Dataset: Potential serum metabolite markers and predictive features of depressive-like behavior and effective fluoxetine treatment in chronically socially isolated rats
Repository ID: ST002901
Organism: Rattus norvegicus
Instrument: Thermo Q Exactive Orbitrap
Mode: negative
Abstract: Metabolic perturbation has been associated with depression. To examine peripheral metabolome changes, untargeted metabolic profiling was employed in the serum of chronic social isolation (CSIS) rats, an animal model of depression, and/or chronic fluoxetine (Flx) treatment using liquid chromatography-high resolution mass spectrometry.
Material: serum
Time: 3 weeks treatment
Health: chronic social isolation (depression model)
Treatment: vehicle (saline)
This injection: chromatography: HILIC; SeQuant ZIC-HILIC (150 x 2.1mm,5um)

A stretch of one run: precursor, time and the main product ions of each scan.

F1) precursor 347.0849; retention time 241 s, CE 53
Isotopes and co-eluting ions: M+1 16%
61.9881 999
335.1703 228
179.0127 197
69.0492 177
53.0655 156

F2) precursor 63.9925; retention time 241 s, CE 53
63.9925 999
54.9299 9

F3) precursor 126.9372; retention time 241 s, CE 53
98.9560 999
71.2824 893
65.3173 890

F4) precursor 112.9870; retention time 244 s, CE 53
68.9958 999
51.5527 159
50.5527 128

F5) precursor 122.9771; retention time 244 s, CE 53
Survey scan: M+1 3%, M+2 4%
79.9576 999
122.9769 303
94.9815 212

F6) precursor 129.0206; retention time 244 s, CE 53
85.0301 999
88.9999 497
99.9268 495
101.0250 464
54.0272 338

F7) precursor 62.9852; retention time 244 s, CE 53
62.9854 999
57.9068 17
59.4422 13
54.6768 13

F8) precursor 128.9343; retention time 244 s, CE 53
85.0301 999
83.6033 659
94.5408 496
54.8986 485
66.7270 460
72.5931 459
84.3647 456
75.9768 448

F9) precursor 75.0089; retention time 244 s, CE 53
75.0092 999
61.6719 203
70.4002 183
51.0628 173
51.9232 158

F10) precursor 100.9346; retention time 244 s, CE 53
95.6960 999
100.9345 771
58.4701 719
50.4230 633

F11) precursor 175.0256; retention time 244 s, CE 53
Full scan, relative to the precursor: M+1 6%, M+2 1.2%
91.9752 999
87.0097 672
66.6289 628
71.7247 616
69.5273 587
51.2676 577

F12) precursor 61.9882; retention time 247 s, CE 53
61.9882 999

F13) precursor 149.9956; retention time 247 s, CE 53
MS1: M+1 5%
149.9955 999
103.8793 768
62.0236 687
56.9604 644

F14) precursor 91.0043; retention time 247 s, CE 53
62.0157 999

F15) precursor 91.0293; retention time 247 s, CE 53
91.0293 999
56.9206 114
58.2558 111

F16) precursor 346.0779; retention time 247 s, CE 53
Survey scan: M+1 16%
61.9883 999
168.9400 736
182.1496 664
121.8497 618
145.9807 610
78.9291 599
58.0799 440

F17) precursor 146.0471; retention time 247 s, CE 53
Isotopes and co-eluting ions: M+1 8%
74.0252 999
91.9761 645
135.0319 578
100.1302 537

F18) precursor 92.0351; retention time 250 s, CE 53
92.0353 999
71.5276 191
65.9066 188
54.6081 146

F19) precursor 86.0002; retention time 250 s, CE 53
86.0004 999
56.0828 263
63.9122 236
51.0141 199

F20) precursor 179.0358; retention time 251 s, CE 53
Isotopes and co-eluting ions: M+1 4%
135.0465 999
134.0390 291
57.9755 191
179.0359 150
70.9689 107
59.0233 107

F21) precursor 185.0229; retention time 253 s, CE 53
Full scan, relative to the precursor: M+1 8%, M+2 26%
105.5674 999
81.2995 880
51.3168 734

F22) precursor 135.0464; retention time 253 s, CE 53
135.0467 999
99.9266 458
59.9766 297
57.9257 274

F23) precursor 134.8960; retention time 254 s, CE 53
134.8963 999
99.9268 376
89.0254 183
91.9729 173
56.0488 126

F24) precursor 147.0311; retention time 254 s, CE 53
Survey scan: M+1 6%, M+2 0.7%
94.4405 999
66.4820 844
53.8214 839
59.6426 829

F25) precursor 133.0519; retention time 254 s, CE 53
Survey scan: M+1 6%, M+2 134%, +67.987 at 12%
133.0520 999
61.8347 445
115.6833 444
90.9752 392

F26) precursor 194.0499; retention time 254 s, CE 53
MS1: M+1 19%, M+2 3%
79.9578 999
126.6462 450
154.1893 420
66.7120 412
65.9038 359
55.8099 326

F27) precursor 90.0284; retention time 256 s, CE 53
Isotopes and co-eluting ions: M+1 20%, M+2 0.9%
90.0286 999
72.5769 33
52.9360 33

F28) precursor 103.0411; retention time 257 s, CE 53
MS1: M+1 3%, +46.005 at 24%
59.0137 999
103.0413 612
57.0343 503
73.0295 217
96.0566 150

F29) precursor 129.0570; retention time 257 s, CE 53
91.9752 999
85.0301 943
84.9437 662
129.0576 400

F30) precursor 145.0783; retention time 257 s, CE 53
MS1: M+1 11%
145.0782 999
61.9410 122
96.0760 121
53.9373 108
61.0833 105

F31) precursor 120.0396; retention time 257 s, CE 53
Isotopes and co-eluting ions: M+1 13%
120.0399 999
113.2247 633
64.7446 596
50.6586 560

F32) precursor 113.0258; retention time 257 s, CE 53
68.9957 999
69.0347 366
113.0261 205
85.0299 162

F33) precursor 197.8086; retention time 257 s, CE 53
162.8401 999
89.0021 339

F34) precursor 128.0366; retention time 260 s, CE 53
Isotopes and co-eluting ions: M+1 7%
128.0364 999
85.3429 287
86.0884 274
92.7413 243
95.0641 234
64.3948 225
53.2803 220
50.3282 198

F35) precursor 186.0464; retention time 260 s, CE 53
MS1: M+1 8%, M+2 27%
114.0259 999
186.0462 756
91.9747 219
102.9633 130
150.8234 126
71.0138 110

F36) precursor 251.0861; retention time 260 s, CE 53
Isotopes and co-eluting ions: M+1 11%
108.8466 999
131.1429 986
136.1206 953
209.8241 942
174.0521 937

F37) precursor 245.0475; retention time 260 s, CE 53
245.0474 999
91.9753 729
167.8466 338
85.8475 332
105.8262 314
73.4322 287

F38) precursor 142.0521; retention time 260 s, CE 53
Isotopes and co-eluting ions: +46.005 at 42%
100.0414 999
91.9732 542
101.1203 347
73.5536 342
74.5385 321
70.1895 308

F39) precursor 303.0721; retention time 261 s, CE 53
91.9735 999
282.7043 716
78.9829 545
66.9959 526
270.0168 522
74.0376 510
112.9783 469

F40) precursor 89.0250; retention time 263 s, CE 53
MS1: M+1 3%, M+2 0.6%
89.0252 999
71.0140 29
87.0093 22

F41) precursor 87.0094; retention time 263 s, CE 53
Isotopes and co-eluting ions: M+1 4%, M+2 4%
87.0094 999
59.0135 142
67.0735 109
57.9605 103

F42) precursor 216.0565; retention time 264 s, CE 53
216.0567 999
114.0257 716
191.0836 273
125.9288 259
128.8959 255
53.9039 233

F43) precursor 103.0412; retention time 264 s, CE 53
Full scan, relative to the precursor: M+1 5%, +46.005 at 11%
75.0090 999
72.9930 862
84.1508 574
58.2231 563
62.6618 516

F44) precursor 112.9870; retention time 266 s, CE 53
68.9956 999
91.9757 279
69.0345 136
53.0727 111
52.8936 98

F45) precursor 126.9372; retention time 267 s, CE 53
82.9465 999
81.0398 460
70.0292 420
71.0616 379

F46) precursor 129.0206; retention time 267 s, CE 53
85.0300 999
129.0204 706
84.9435 671
91.9743 655
87.1219 447

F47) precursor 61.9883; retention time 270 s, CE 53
61.9884 999

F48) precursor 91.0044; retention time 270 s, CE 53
88.0965 999
72.6049 919
86.2463 898
59.3701 872
75.8427 869
56.1238 788
53.0341 776

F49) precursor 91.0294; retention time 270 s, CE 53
91.0294 999
58.8787 218
71.1441 196

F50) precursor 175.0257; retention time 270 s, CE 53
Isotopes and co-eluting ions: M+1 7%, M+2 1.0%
91.9750 999
146.0473 710
88.0128 673
87.0097 442
78.8944 310

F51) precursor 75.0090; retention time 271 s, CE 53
75.0089 999
62.2168 177
51.5527 174
